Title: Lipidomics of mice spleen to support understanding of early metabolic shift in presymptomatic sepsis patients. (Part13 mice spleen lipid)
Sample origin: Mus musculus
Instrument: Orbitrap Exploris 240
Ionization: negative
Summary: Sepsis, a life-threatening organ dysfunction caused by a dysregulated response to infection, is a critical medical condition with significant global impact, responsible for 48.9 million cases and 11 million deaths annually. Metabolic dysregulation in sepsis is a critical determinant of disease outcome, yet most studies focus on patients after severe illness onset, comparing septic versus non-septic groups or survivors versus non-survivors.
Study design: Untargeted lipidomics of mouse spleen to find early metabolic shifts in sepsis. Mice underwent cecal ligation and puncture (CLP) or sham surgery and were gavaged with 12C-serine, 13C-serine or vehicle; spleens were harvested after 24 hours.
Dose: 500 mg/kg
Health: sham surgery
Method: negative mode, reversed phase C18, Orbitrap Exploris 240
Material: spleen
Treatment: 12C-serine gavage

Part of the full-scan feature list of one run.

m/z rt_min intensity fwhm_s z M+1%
218.817 0.54 4.5e6 2 - -
220.814 0.54 4.4e6 2 - -
298.943 0.59 2.3e7 3 1 4
206.973 0.61 3.8e6 10 1 5
328.995 0.63 2.3e6 5 1 12
311.002 0.64 3.7e6 5 1 17
357.008 0.65 5.9e6 5 1 19
223.028 0.65 5.2e6 4 - -
281.010 0.66 7.9e6 5 - -
385.021 0.71 9.5e6 3 1 27
403.946 0.71 4.2e6 3 1 26
413.974 0.72 2.7e6 4 1 26
297.047 0.74 1.5e7 3 - -
298.047 0.74 3.1e6 3 - -
223.028 0.76 1.7e7 5 - -
225.008 0.76 1.5e7 3 - -
383.982 0.76 7.9e6 5 1 22
239.060 0.76 5.6e6 5 - -
355.028 0.78 2.6e7 5 1 21
532.038 0.78 8.7e6 5 1 44
373.953 0.78 8.3e6 5 1 20
431.027 0.78 2.8e6 4 1 28
578.043 0.80 3.9e6 3 1 49
401.034 0.82 2.0e7 5 1 24
595.095 0.82 8.3e6 3 1 44
614.020 0.82 3.9e6 3 1 47
624.049 0.82 3.9e6 3 1 53
371.066 0.82 3.3e6 5 1 27
477.964 0.86 2.4e6 6 1 37
459.040 0.87 4.2e6 7 1 32
299.026 0.88 4.1e6 5 - -
429.047 0.89 3.1e7 5 1 29
447.972 0.89 1.2e7 7 1 30
458.001 0.89 8.1e6 5 1 33
680.075 0.89 6.3e6 4 1 63
437.943 0.89 4.4e6 5 1 26
415.032 0.92 4.1e6 3 1 26
313.078 1.02 6.1e6 5 1 20
588.331 1.04 3.5e6 4 1 33
505.045 1.05 1.5e7 3 1 36
832.071 1.05 5.7e6 3 1 69
513.941 1.05 3.2e6 4 1 30
523.969 1.05 2.9e6 4 1 38
389.076 1.06 4.1e7 3 1 31
435.082 1.06 2.3e7 3 1 35
831.095 1.06 3.7e6 3 - -
425.053 1.06 3.7e6 4 1 33
202.079 1.06 2.8e6 5 1 17
564.330 1.07 2.8e6 3 1 33
503.066 1.09 3.3e7 6 1 36
532.019 1.09 8.9e6 5 1 37
828.113 1.09 6.1e6 5 1 74
373.045 1.09 5.2e6 4 1 28
500.278 1.09 2.8e6 4 1 27
521.991 1.10 1.0e7 6 1 37
511.962 1.11 4.5e6 7 1 35
489.050 1.26 3.6e6 4 1 36
206.973 1.28 2.4e6 17 - -
533.059 1.34 1.0e7 4 1 44
540.330 1.35 5.4e6 5 1 28
551.983 1.35 4.8e6 4 1 40
587.960 1.35 3.0e6 4 1 37
562.012 1.35 2.3e6 4 1 39
503.066 1.36 9.2e6 5 1 35
521.991 1.36 4.2e6 5 1 37
563.033 1.38 4.1e6 3 1 43
596.010 1.40 9.0e6 9 - -
606.038 1.40 6.3e6 8 1 46
297.047 1.40 5.6e6 6 - -
598.009 1.40 4.8e6 9 - -
447.064 1.40 3.5e6 4 1 34
225.008 1.40 2.9e6 4 - -
577.085 1.41 3.8e7 8 1 45
976.150 1.41 7.3e6 6 1 90
224.027 1.41 4.3e6 5 1 9
993.202 1.41 3.6e6 6 - -
202.079 1.41 3.3e6 5 1 12
573.390 1.41 2.9e6 5 1 36
1014.125 1.41 2.7e6 7 - -
373.045 1.42 4.2e7 3 1 29
223.028 1.42 3.4e7 5 - -
239.060 1.42 3.2e7 5 - -
463.095 1.42 8.6e6 3 1 40
240.059 1.42 4.7e6 4 1 9
579.062 1.42 4.5e6 5 1 45
509.100 1.42 4.2e6 4 1 46
225.025 1.42 3.4e6 5 - -
241.056 1.42 3.1e6 5 - -
994.202 1.45 3.0e6 6 1 92
1012.126 1.45 2.4e6 7 1 90
597.010 1.47 3.9e6 9 - -
585.981 1.48 5.4e6 8 1 43
683.057 1.68 3.3e6 3 1 51
567.088 1.68 2.3e6 4 1 50
596.010 1.77 2.5e6 10 - -
473.074 1.81 5.4e6 5 1 31
607.077 1.82 3.1e6 5 1 50
206.973 1.87 3.2e6 29 1 6
568.362 1.92 2.3e6 5 1 31
1141.239 1.99 4.5e6 5 1 106
202.079 2.00 4.7e6 6 1 15
239.060 2.01 1.2e8 5 - -
223.028 2.01 6.9e7 5 - -
313.078 2.01 5.3e7 4 1 24
651.104 2.01 3.0e7 10 1 53
581.140 2.01 2.3e7 4 1 49
240.059 2.01 1.5e7 4 1 9
241.056 2.01 1.2e7 5 - -
224.027 2.01 9.8e6 5 1 8
1125.188 2.01 7.5e6 7 1 85
225.025 2.01 7.1e6 5 - -
297.047 2.01 6.8e6 5 - -
1124.187 2.01 6.3e6 7 - -
659.999 2.01 5.9e6 10 1 52
571.111 2.01 4.6e6 6 1 41
1160.164 2.01 3.3e6 8 1 106
680.057 2.06 4.4e6 9 1 55
523.062 2.06 2.8e6 5 1 46
670.028 2.07 7.0e6 10 1 57
454.134 2.14 2.8e6 3 - -
371.066 2.16 4.9e6 6 1 32
595.101 2.16 3.7e6 4 1 55
667.533 2.17 1.8e7 4 1 40
445.239 2.17 4.5e6 6 - -
666.536 2.17 4.2e6 4 - -
507.121 2.18 4.4e6 8 1 43
206.973 2.21 2.9e6 12 1 5
567.088 2.22 8.4e7 3 1 50
521.082 2.22 2.3e7 3 1 48
454.134 2.22 3.4e6 4 1 25
557.059 2.23 5.5e6 3 1 49
299.026 2.23 4.9e6 4 - -
202.079 2.23 2.8e6 4 1 12
635.075 2.24 5.5e6 3 1 49
637.050 2.25 3.1e6 3 1 47
671.099 2.26 1.3e7 4 1 64
447.064 2.28 4.3e6 6 1 38
651.105 2.28 3.2e6 5 1 55
787.065 2.28 2.6e6 3 1 71
653.080 2.29 3.7e6 3 1 50
577.085 2.34 3.0e7 7 1 44
596.010 2.34 8.1e6 7 1 47
461.116 2.35 6.2e8 5 1 44
507.121 2.35 2.9e8 5 1 44
497.093 2.35 2.0e7 7 1 42
202.079 2.35 1.5e7 5 1 9
465.110 2.35 1.5e7 5 1 25
585.981 2.35 1.2e7 6 1 46
976.150 2.35 6.7e6 5 1 85
389.076 2.35 5.7e6 7 1 35
203.087 2.35 4.2e6 5 - -
589.976 2.35 3.3e6 5 1 46
923.238 2.36 1.3e7 5 1 89
417.072 2.36 3.2e6 5 1 33
575.109 2.37 4.5e6 8 1 50
606.038 2.38 2.6e6 7 - -
671.099 2.42 9.8e6 4 1 64
717.105 2.42 5.4e6 4 1 61
623.090 2.43 8.4e6 5 1 43
651.104 2.45 3.3e6 5 1 52
651.104 2.80 2.9e6 5 1 55
734.018 2.88 4.8e6 10 1 58
1274.225 2.91 4.1e6 8 1 78
313.078 2.92 2.4e8 5 1 24
655.159 2.92 1.2e8 5 1 56
239.060 2.92 4.2e7 5 - -
297.047 2.92 2.3e7 5 - -
223.028 2.92 2.3e7 5 - -
387.097 2.92 1.8e7 5 1 34
202.079 2.92 7.3e6 5 1 11
241.057 2.92 4.7e6 5 - -
224.027 2.92 2.9e6 5 1 14
225.025 2.92 2.7e6 5 - -
645.130 2.94 6.6e6 9 1 60
240.058 2.94 5.2e6 5 1 11
681.156 2.94 4.3e6 6 1 54
298.046 2.94 3.9e6 5 - -
1289.277 2.94 3.0e6 7 1 124
299.043 2.94 2.6e6 5 1 18
1273.226 2.95 4.8e6 8 - -
1272.225 2.96 3.7e6 8 - -
1309.202 2.96 2.4e6 8 1 110
725.122 2.98 2.2e7 10 1 58
745.117 2.98 3.0e6 7 - -
746.117 2.98 2.4e6 6 1 62
744.047 2.99 5.3e6 10 1 58
754.076 2.99 3.3e6 10 1 52
595.101 3.02 1.3e7 4 1 56
595.101 3.12 7.9e6 3 1 52
745.118 3.12 4.6e6 3 1 68
655.068 3.12 2.9e6 3 1 54
223.028 3.13 5.0e6 8 - -
723.595 3.15 1.8e7 3 1 45
722.598 3.15 4.3e6 3 - -
393.277 3.15 2.4e6 3 1 24
671.099 3.17 1.2e7 4 1 63
641.107 3.20 1.8e7 4 1 57
373.045 3.20 5.2e6 9 1 28
482.166 3.20 2.8e6 3 1 25
518.142 3.21 2.5e6 3 1 27
725.125 3.23 8.2e6 5 1 56
665.137 3.23 3.0e6 3 1 41
647.109 3.24 8.7e6 3 1 56
700.020 3.24 3.1e6 3 1 59
674.128 3.24 2.8e6 5 1 60
521.082 3.25 6.4e7 4 1 47
611.133 3.25 2.3e7 4 1 54
581.140 3.25 1.8e7 8 1 54
657.137 3.25 6.6e6 4 1 59
681.096 3.25 4.0e6 4 1 67
567.088 3.25 2.8e6 4 1 48
737.994 3.25 2.4e6 3 1 44
445.084 3.26 2.7e8 3 1 43
535.134 3.26 2.8e7 4 1 49
571.111 3.26 1.2e7 5 1 48
202.079 3.26 7.0e6 4 1 17
449.079 3.26 6.3e6 3 1 25
203.087 3.26 2.3e6 5 - -
651.103 3.27 2.4e7 5 1 54
1124.188 3.27 2.5e6 3 1 101
670.028 3.28 1.2e7 6 1 51
659.999 3.28 6.9e6 5 1 55
680.057 3.28 5.1e6 5 1 53
663.995 3.28 2.6e6 5 1 40
717.105 3.35 2.3e6 3 1 66
749.024 3.45 2.9e6 6 1 67
521.082 3.46 1.2e8 3 1 49
611.132 3.46 3.6e7 3 1 54
727.098 3.46 1.6e7 5 1 58
725.125 3.46 1.3e7 6 1 59
647.109 3.46 1.1e7 4 1 56
671.099 3.46 1.1e7 3 1 59
657.138 3.46 8.3e6 4 1 57
735.996 3.46 7.2e6 5 1 63
567.088 3.46 6.5e6 4 1 50
674.128 3.46 5.9e6 5 1 53
202.079 3.46 4.3e6 4 1 8
593.122 3.46 3.5e6 3 1 47
746.025 3.47 8.6e6 5 1 60
1276.185 3.47 5.2e6 3 1 103
756.054 3.47 3.8e6 5 1 64
739.992 3.48 3.1e6 6 1 46
741.062 3.54 2.9e6 3 1 58
707.076 3.54 2.3e6 3 1 59
681.078 3.58 2.5e6 4 1 52
810.035 3.73 5.1e6 14 - -
812.033 3.73 2.5e6 14 1 53
799.141 3.74 1.5e7 14 1 73
297.047 3.74 1.4e7 5 - -
241.056 3.74 1.1e7 5 - -
755.174 3.74 6.8e6 5 - -
225.025 3.74 4.9e6 4 - -
203.087 3.74 3.8e6 5 - -
1420.263 3.74 3.2e6 6 1 117
1456.240 3.74 3.1e6 6 1 96
729.178 3.75 2.9e8 5 1 66
313.078 3.75 1.6e8 5 1 21
239.060 3.75 1.1e8 5 - -
387.097 3.75 7.2e7 5 1 29
223.028 3.75 4.2e7 5 - -
240.059 3.75 1.4e7 5 1 8
719.149 3.75 1.4e7 6 1 66
202.079 3.75 1.1e7 5 1 13
756.175 3.75 5.6e6 5 1 72
224.027 3.75 5.1e6 5 1 13
1437.315 3.75 4.0e6 5 1 127
298.046 3.75 2.8e6 5 - -
809.038 3.76 3.0e6 14 - -
507.121 3.76 2.7e6 4 1 23
447.064 3.78 5.4e6 5 1 43
357.014 3.78 3.8e6 4 1 28
519.103 3.79 3.9e7 5 1 48
669.120 3.80 5.3e6 4 1 65
818.065 3.83 3.6e6 18 1 71
808.037 3.84 4.4e6 14 - -
811.035 3.84 2.8e6 14 - -
755.115 3.87 3.9e6 3 1 64
774.039 3.87 2.8e6 3 1 61
595.101 3.89 1.7e7 5 1 52
721.126 3.89 2.4e6 3 1 59
715.125 3.94 9.5e6 5 1 65
803.104 4.03 3.3e6 5 - -
671.099 4.03 3.1e6 4 1 52
595.101 4.04 5.3e7 4 1 53
731.066 4.04 3.7e6 4 1 56
641.107 4.04 3.4e6 4 1 58
804.105 4.04 2.9e6 5 1 76
505.051 4.04 2.6e6 4 1 51
721.127 4.05 6.0e6 5 1 62
748.147 4.05 2.8e6 5 1 70
784.068 4.05 2.4e6 5 1 62
755.115 4.06 2.8e6 5 1 65
774.039 4.06 2.7e6 5 1 65
655.159 4.10 4.5e6 5 1 59
818.065 4.11 4.2e6 5 1 69
431.032 4.11 2.7e6 4 1 38
745.118 4.14 3.6e6 4 1 65
739.156 4.17 8.2e6 5 1 57
748.052 4.17 3.1e6 5 1 59
758.080 4.17 2.7e6 5 1 58
519.103 4.17 2.7e6 5 1 46
803.104 4.18 2.5e6 4 1 70
916.007 4.37 4.1e6 8 1 57
905.113 4.38 4.7e6 7 1 76
914.009 4.38 3.4e6 8 1 75
803.105 4.41 6.4e6 6 1 72
789.144 4.41 3.1e6 8 1 66
743.139 4.42 8.8e7 5 1 70
831.113 4.42 4.1e6 9 1 77
202.079 4.42 3.1e6 8 1 9
797.126 4.42 2.4e6 9 1 51
671.099 4.43 2.8e7 8 1 59
850.037 4.43 3.6e6 10 1 67
875.143 4.43 2.3e6 10 1 78
1097.201 4.44 3.1e6 4 1 109
1187.250 4.45 3.8e6 4 1 106
774.021 4.45 3.8e6 6 1 60
755.096 4.46 1.1e7 6 1 60
763.992 4.47 4.9e6 6 1 53
873.159 4.73 1.2e7 13 1 76
882.055 4.73 4.1e6 22 - -
240.059 4.75 4.4e7 5 1 9
241.056 4.75 3.2e7 5 - -
793.168 4.75 1.5e7 7 1 72
203.087 4.75 4.1e6 6 - -
885.053 4.75 2.8e6 22 1 87
803.196 4.76 4.1e8 5 1 73
239.060 4.76 3.2e8 5 - -
223.028 4.76 1.1e8 5 - -
313.078 4.76 5.6e7 5 1 23
387.097 4.76 3.4e7 5 1 32
202.079 4.76 1.1e7 6 1 12
829.193 4.76 7.4e6 5 1 73
297.047 4.76 5.6e6 6 1 26
224.027 4.78 1.5e7 5 1 11
225.025 4.78 1.1e7 5 - -
884.053 4.79 4.7e6 22 - -
820.186 4.79 2.9e6 8 1 76
883.056 4.80 3.3e6 16 - -
875.158 4.81 7.6e6 13 1 46
892.084 4.86 3.2e6 15 1 80
789.144 4.93 1.0e8 5 1 72
671.099 4.93 6.4e7 5 1 61
743.139 4.93 5.9e7 5 1 69
779.116 4.93 3.0e6 6 - -
781.114 4.93 2.9e6 5 1 51
780.117 4.93 2.5e6 5 - -
905.113 4.94 7.6e6 6 1 72
916.007 4.94 4.2e6 6 1 62
914.009 4.94 3.5e6 6 1 75
563.130 5.15 4.8e6 5 1 51
695.130 5.17 7.1e6 7 1 56
714.054 5.17 3.6e6 7 1 56
789.144 5.18 7.5e6 5 1 73
409.311 5.18 3.4e6 5 1 28
671.099 5.18 3.2e6 5 1 67
704.026 5.18 2.4e6 8 1 50
878.032 5.28 9.9e6 7 1 68
859.105 5.29 1.0e7 7 1 76
789.144 5.29 7.1e6 6 1 76
743.139 5.30 2.5e8 6 1 69
779.115 5.30 1.7e7 7 1 66
806.134 5.30 1.0e7 7 1 74
868.003 5.30 9.2e6 7 1 70
202.079 5.30 5.2e6 7 1 12
888.062 5.30 2.7e6 7 1 65
857.131 5.32 9.9e6 8 1 72
861.105 5.32 6.5e6 7 1 55
771.517 5.33 2.4e6 6 1 55
893.155 5.43 1.8e7 5 1 84
813.174 5.43 8.4e6 6 1 71
803.105 5.43 4.9e6 5 1 72
822.070 5.44 4.1e6 7 1 61
832.099 5.44 3.1e6 6 1 63
857.518 5.54 3.6e6 5 1 48
888.061 5.54 3.1e6 7 1 73
743.139 5.55 4.8e7 5 1 70
859.106 5.55 1.1e7 7 1 72
878.032 5.55 8.7e6 7 1 74
779.115 5.55 5.4e6 6 1 65
857.132 5.55 4.4e6 6 1 74
806.136 5.55 3.5e6 6 1 72
868.003 5.57 6.2e6 7 1 66
893.155 5.68 9.5e6 10 1 87
1009.126 5.68 3.7e6 7 1 83
1028.049 5.68 2.9e6 7 1 89
858.069 5.74 4.9e6 3 - -
206.973 5.74 4.7e6 3 1 4
848.040 5.74 4.7e6 3 1 69
1038.077 5.74 3.8e6 3 1 90
829.115 5.74 2.8e6 6 1 67
860.065 5.74 2.6e6 3 - -
838.011 5.74 2.4e6 5 1 63
863.162 5.77 2.9e6 6 1 82
803.105 5.83 7.9e6 7 1 75
1009.126 5.83 5.7e6 7 1 83
1028.049 5.83 4.8e6 7 1 85
1018.020 5.83 3.2e6 6 1 86
893.156 5.84 2.3e7 7 1 82
1020.018 5.84 4.2e6 7 1 66
